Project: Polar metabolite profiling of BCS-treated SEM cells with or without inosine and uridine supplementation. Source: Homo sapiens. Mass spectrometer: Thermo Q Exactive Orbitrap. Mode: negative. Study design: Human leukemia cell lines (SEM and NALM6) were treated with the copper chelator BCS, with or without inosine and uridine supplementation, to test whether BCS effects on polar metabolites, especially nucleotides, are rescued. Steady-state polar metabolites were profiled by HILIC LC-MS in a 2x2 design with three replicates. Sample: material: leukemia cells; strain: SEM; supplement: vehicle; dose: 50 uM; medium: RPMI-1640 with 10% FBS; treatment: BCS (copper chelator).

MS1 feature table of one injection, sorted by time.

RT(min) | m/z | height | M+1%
0.09 | 129.021 | 4.8e5 | -
0.12 | 143.917 | 2.7e4 | -
0.12 | 309.101 | 2.3e4 | -
0.14 | 132.869 | 4.6e5 | -
0.14 | 295.207 | 2.2e4 | -
0.14 | 141.057 | 2.1e4 | -
0.14 | 237.077 | 1.9e4 | -
0.16 | 149.098 | 3.0e4 | -
0.16 | 338.343 | 1.9e4 | -
0.18 | 163.114 | 4.3e5 | -
0.20 | 132.931 | 3.2e4 | -
0.20 | 337.906 | 2.6e4 | -
0.20 | 147.021 | 2.0e4 | -
0.20 | 168.051 | 1.8e4 | -
0.22 | 283.192 | 2.1e4 | -
0.22 | 471.118 | 2.0e4 | -
0.22 | 494.890 | 1.9e4 | -
0.24 | 269.101 | 3.6e4 | -
0.24 | 155.987 | 2.0e4 | -
0.24 | 211.135 | 1.8e4 | -
0.26 | 346.872 | 2.7e4 | -
0.26 | 348.870 | 2.1e4 | -
0.28 | 125.902 | 4.4e4 | -
0.28 | 105.937 | 2.6e4 | -
0.28 | 139.011 | 2.0e4 | -
0.30 | 394.986 | 2.4e4 | -
0.30 | 440.872 | 1.8e4 | -
0.32 | 114.938 | 3.1e4 | -
0.32 | 94.956 | 1.7e4 | -
0.34 | 128.037 | 4.4e5 | -
0.34 | 396.971 | 5.8e4 | -
0.36 | 264.160 | 2.0e4 | -
0.38 | 132.869 | 3.8e5 | -
0.38 | 337.184 | 2.5e4 | -
0.40 | 139.010 | 2.6e4 | -
0.40 | 311.296 | 2.1e4 | -
0.40 | 139.977 | 2.0e4 | -
0.40 | 270.207 | 2.0e4 | -
0.40 | 486.135 | 1.8e4 | -
0.40 | 201.078 | 1.7e4 | -
0.44 | 151.052 | 2.4e4 | -
0.44 | 309.101 | 2.4e4 | -
0.44 | 101.036 | 2.3e4 | -
0.44 | 266.151 | 2.0e4 | -
0.44 | 177.041 | 1.9e4 | -
0.46 | 194.988 | 2.2e4 | -
0.48 | 260.918 | 1.8e4 | -
0.50 | 302.928 | 2.4e4 | -
0.50 | 211.135 | 2.0e4 | -
0.50 | 440.872 | 2.0e4 | -
0.52 | 299.913 | 2.1e4 | -
0.52 | 488.962 | 1.9e4 | -
0.54 | 242.961 | 2.0e4 | -
0.54 | 405.286 | 1.8e4 | -
0.56 | 119.036 | 2.0e4 | -
0.56 | 244.906 | 1.9e4 | -
0.58 | 164.990 | 2.1e4 | -
0.58 | 163.016 | 1.9e4 | -
0.60 | 112.990 | 1.3e5 | -
0.60 | 206.047 | 1.9e4 | -
0.60 | 161.047 | 1.9e4 | -
0.60 | 112.014 | 1.8e4 | -
0.62 | 211.207 | 2.0e4 | -
0.64 | 165.032 | 2.0e4 | -
0.64 | 115.008 | 2.0e4 | -
0.64 | 88.040 | 2.0e4 | -
0.64 | 200.003 | 1.9e4 | -
0.66 | 139.011 | 2.1e4 | -
0.66 | 197.098 | 1.9e4 | -
0.66 | 275.979 | 1.7e4 | -
0.68 | 224.166 | 2.0e4 | -
0.70 | 500.151 | 2.5e4 | -
0.70 | 117.057 | 2.3e4 | -
0.72 | 97.041 | 2.3e4 | -
0.72 | 149.110 | 2.0e4 | -
0.74 | 94.984 | 2.6e4 | -
0.74 | 167.059 | 2.1e4 | -
0.76 | 270.207 | 2.4e4 | -
0.78 | 368.966 | 2.0e4 | -
0.78 | 180.031 | 1.9e4 | -
0.80 | 183.104 | 2.5e4 | -
0.84 | 396.971 | 7.2e4 | -
0.84 | 309.101 | 2.1e4 | -
0.84 | 277.181 | 1.9e4 | -
0.84 | 144.977 | 1.8e4 | -
0.86 | 243.160 | 1.8e4 | -
0.88 | 129.021 | 4.4e5 | -
0.88 | 139.977 | 2.0e4 | -
0.91 | 349.206 | 3.7e4 | -
0.91 | 211.098 | 2.1e4 | -
0.93 | 142.016 | 2.4e4 | -
0.93 | 155.109 | 1.9e4 | -
0.95 | 106.042 | 1.3e5 | -
0.95 | 124.005 | 3.3e4 | -
0.95 | 166.958 | 2.2e4 | -
0.95 | 82.041 | 2.0e4 | -
0.97 | 136.053 | 2.2e4 | -
0.97 | 319.899 | 2.2e4 | -
0.97 | 191.109 | 2.2e4 | -
0.97 | 100.946 | 2.1e4 | -
0.97 | 92.025 | 2.1e4 | -
0.97 | 164.985 | 2.1e4 | -
0.99 | 127.041 | 2.2e4 | -
0.99 | 297.047 | 2.1e4 | -
0.99 | 128.012 | 2.1e4 | -
0.99 | 120.047 | 1.9e4 | -
0.99 | 244.906 | 1.9e4 | -
1.01 | 155.073 | 2.8e4 | -
1.01 | 325.167 | 1.9e4 | -
1.03 | 94.984 | 2.3e4 | -
1.03 | 190.017 | 2.1e4 | -
1.03 | 273.976 | 2.0e4 | -
1.03 | 260.929 | 1.9e4 | -
1.05 | 128.037 | 4.0e5 | -
1.05 | 227.093 | 2.1e4 | -
1.05 | 299.186 | 1.8e4 | -
1.07 | 149.110 | 2.1e4 | -
1.11 | 393.981 | 2.4e4 | -
1.11 | 337.184 | 2.3e4 | -
1.11 | 266.151 | 2.2e4 | -
1.11 | 302.928 | 2.1e4 | -
1.11 | 130.994 | 1.8e4 | -
1.13 | 232.925 | 1.3e5 | -
1.13 | 169.015 | 2.0e4 | -
1.13 | 118.043 | 1.9e4 | -
1.13 | 135.021 | 1.9e4 | -
1.13 | 197.098 | 1.8e4 | -
1.15 | 201.078 | 2.5e4 | -
1.15 | 102.056 | 2.3e4 | -
1.15 | 211.135 | 2.3e4 | -
1.15 | 179.996 | 1.9e4 | -
1.15 | 325.165 | 1.9e4 | -
1.15 | 126.987 | 1.8e4 | -
1.17 | 353.200 | 1.9e4 | -
1.19 | 438.966 | 2.5e4 | -
1.19 | 211.207 | 2.2e4 | -
1.19 | 164.000 | 1.9e4 | -
1.21 | 211.019 | 2.4e4 | -
1.21 | 145.088 | 2.3e4 | -
1.21 | 103.040 | 2.2e4 | -
1.21 | 117.057 | 1.9e4 | -
1.21 | 260.918 | 1.8e4 | -
1.23 | 394.938 | 3.1e4 | -
1.23 | 380.862 | 2.1e4 | -
1.25 | 169.989 | 1.9e4 | -
1.25 | 126.094 | 1.8e4 | -
1.25 | 177.042 | 1.8e4 | -
1.27 | 380.906 | 2.7e4 | -
1.27 | 103.015 | 2.6e4 | -
1.27 | 337.311 | 2.1e4 | -
1.27 | 132.931 | 2.1e4 | -
1.29 | 199.135 | 3.2e4 | -
1.29 | 227.093 | 1.9e4 | -
1.29 | 417.950 | 1.9e4 | -
1.29 | 872.605 | 1.9e4 | -
1.31 | 128.037 | 3.9e5 | -
1.31 | 124.005 | 3.5e4 | -
1.31 | 164.985 | 2.3e4 | -
1.33 | 112.989 | 1.3e5 | -
1.33 | 111.058 | 2.3e4 | -
1.35 | 179.011 | 2.1e4 | -
1.35 | 133.042 | 2.1e4 | -
1.37 | 170.029 | 2.1e4 | -
1.37 | 126.987 | 1.8e4 | -
1.39 | 124.005 | 3.1e4 | -
1.41 | 128.037 | 3.9e5 | -
1.41 | 179.996 | 2.8e4 | -
1.41 | 440.872 | 1.8e4 | -
1.41 | 126.032 | 1.8e4 | -
1.41 | 213.223 | 1.8e4 | -
1.43 | 285.271 | 2.0e4 | -
1.45 | 240.993 | 4.6e4 | -
1.45 | 394.992 | 3.9e4 | -
1.45 | 264.160 | 2.2e4 | -
1.45 | 198.151 | 2.0e4 | -
1.45 | 277.181 | 2.0e4 | -
1.45 | 243.160 | 2.0e4 | -
1.45 | 192.024 | 1.8e4 | -
1.47 | 458.909 | 3.9e4 | -
1.47 | 159.104 | 2.9e4 | -
1.47 | 211.135 | 2.0e4 | -
1.47 | 170.083 | 1.8e4 | -
1.47 | 238.128 | 1.8e4 | -
1.49 | 394.986 | 3.0e4 | -
1.49 | 86.000 | 2.9e4 | -
1.49 | 806.595 | 2.1e4 | -
1.49 | 303.974 | 2.1e4 | -
1.49 | 438.966 | 1.9e4 | -
1.49 | 791.944 | 1.8e4 | -
1.51 | 313.239 | 2.6e4 | -
1.51 | 194.941 | 2.6e4 | -
1.51 | 139.977 | 2.5e4 | -
1.51 | 77.970 | 2.3e4 | -
1.51 | 82.041 | 2.2e4 | -
1.51 | 105.990 | 1.8e4 | -
1.53 | 143.036 | 2.8e4 | -
1.53 | 792.544 | 2.1e4 | -
1.53 | 73.017 | 1.8e4 | -
1.55 | 309.101 | 2.5e4 | -
1.55 | 210.973 | 2.3e4 | -
